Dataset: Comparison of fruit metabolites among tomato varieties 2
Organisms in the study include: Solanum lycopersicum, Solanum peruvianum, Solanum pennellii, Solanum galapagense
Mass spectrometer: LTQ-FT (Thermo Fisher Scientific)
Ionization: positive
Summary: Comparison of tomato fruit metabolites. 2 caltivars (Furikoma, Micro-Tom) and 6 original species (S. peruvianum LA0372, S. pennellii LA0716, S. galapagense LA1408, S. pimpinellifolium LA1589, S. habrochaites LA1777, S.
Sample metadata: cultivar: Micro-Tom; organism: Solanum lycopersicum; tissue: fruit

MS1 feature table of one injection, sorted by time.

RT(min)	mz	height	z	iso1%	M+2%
25.08	224.186	1.6e5	1	11	-
25.12	380.032	1.2e5	-	-	-
25.18	807.344	1.0e5	1	47	-
25.25	443.227	7.1e4	-	-	-
25.42	235.180	3.6e5	-	-	-
25.45	380.032	1.3e5	-	-	-
25.56	235.181	3.3e5	-	-	-
25.95	380.032	1.3e5	-	-	-
26.09	289.071	1.4e5	1	14	-
26.12	235.181	3.5e5	-	-	-
26.47	235.181	3.5e5	-	-	-
26.76	380.032	1.2e5	-	-	-
26.79	235.180	3.8e5	1	15	-
26.97	540.612	7.6e4	-	-	-
27.11	235.180	3.8e5	-	-	-
27.60	235.180	3.7e5	1	14	-
27.98	235.180	3.8e5	-	-	-
28.12	380.032	1.3e5	-	-	-
28.22	274.078	9.3e4	-	-	-
28.31	235.180	3.0e5	-	-	-
28.31	273.071	2.0e5	-	-	-
28.33	273.075	4.4e6	1	1	1
28.33	274.079	5.9e5	1	6	-
28.33	380.032	8.6e4	-	-	-
28.36	235.181	2.9e5	-	-	-
28.41	273.076	1.1e6	-	-	-
28.44	235.180	3.4e5	1	17	-
28.50	273.076	1.6e5	-	-	-
28.60	235.180	3.7e5	-	-	-
28.60	380.032	1.2e5	1	16	11
28.88	380.032	1.3e5	-	-	-
28.91	376.038	4.3e5	1	13	-
28.91	235.180	3.8e5	-	-	-
29.12	235.180	3.6e5	1	15	-
29.46	235.180	3.8e5	1	16	-
29.53	550.314	7.5e4	1	24	-
29.59	235.180	3.8e5	-	-	-
29.69	343.053	2.1e5	1	12	8
30.04	235.181	3.8e5	-	-	-
30.18	235.180	3.8e5	1	13	-
30.38	316.285	1.7e5	-	-	-
30.44	235.180	3.7e5	-	-	-
30.76	235.180	3.8e5	-	-	-
31.31	235.180	3.8e5	1	14	-
31.48	318.300	1.4e6	1	18	1
31.51	318.303	9.7e4	-	-	-
31.89	235.181	3.9e5	-	-	-
32.01	235.180	4.0e5	1	15	-
32.26	235.180	4.1e5	-	-	-
32.29	380.032	1.3e5	-	-	-
32.79	235.180	3.9e5	-	-	-
32.86	376.039	3.9e5	-	-	-
33.37	376.039	4.1e5	-	-	-
33.37	235.180	3.9e5	1	13	-
33.47	325.321	1.1e5	-	-	-
33.64	235.180	3.8e5	1	1	-
33.85	235.181	3.9e5	-	-	-
33.92	376.038	4.3e5	1	14	-
33.96	235.181	4.0e5	-	-	-
33.96	249.206	1.3e5	-	-	-
34.05	266.233	4.0e5	1	10	-
34.08	387.180	1.2e5	1	22	-
34.11	380.033	9.8e4	-	-	-
34.13	249.206	3.7e5	1	14	-
34.16	235.181	3.4e5	-	-	-
34.19	266.233	3.9e5	1	13	-
34.25	235.180	3.7e5	-	-	-
34.34	253.086	1.1e6	-	-	-
34.37	266.233	9.9e4	-	-	-
34.37	253.082	8.2e4	-	-	-
34.43	253.082	3.3e5	1	7	13
34.46	505.164	1.2e6	1	34	4
34.46	376.039	3.5e5	-	-	-
34.46	294.112	8.1e4	-	-	-
34.49	253.085	6.7e6	1	15	1
34.49	861.359	7.6e4	1	42	-
34.57	254.089	3.8e5	-	-	-
34.80	378.035	4.4e5	-	-	-
34.80	235.181	4.1e5	-	-	-
34.91	378.036	4.4e5	-	-	-
34.97	235.180	4.1e5	-	-	-
35.04	235.181	3.8e5	1	16	-
35.25	235.181	4.2e5	1	1	-
35.43	378.035	4.3e5	-	-	-
36.00	378.035	4.3e5	-	-	-
36.21	235.181	4.3e5	1	12	-
36.27	327.009	1.1e5	1	9	106
36.42	235.181	4.4e5	-	-	-
36.68	235.181	4.4e5	-	-	-
36.74	268.154	2.5e5	1	12	-
36.80	268.155	2.7e5	-	-	-
36.92	235.181	4.3e5	1	1	-
37.11	478.294	5.9e5	1	23	2
37.11	478.287	8.4e4	1	20	-
37.11	377.042	7.1e4	-	-	-
37.29	235.181	4.4e5	1	14	-
37.57	235.181	4.4e5	1	13	-
37.82	478.294	1.5e5	1	19	-
37.91	235.181	4.5e5	1	14	-
38.03	415.212	4.2e5	1	22	-
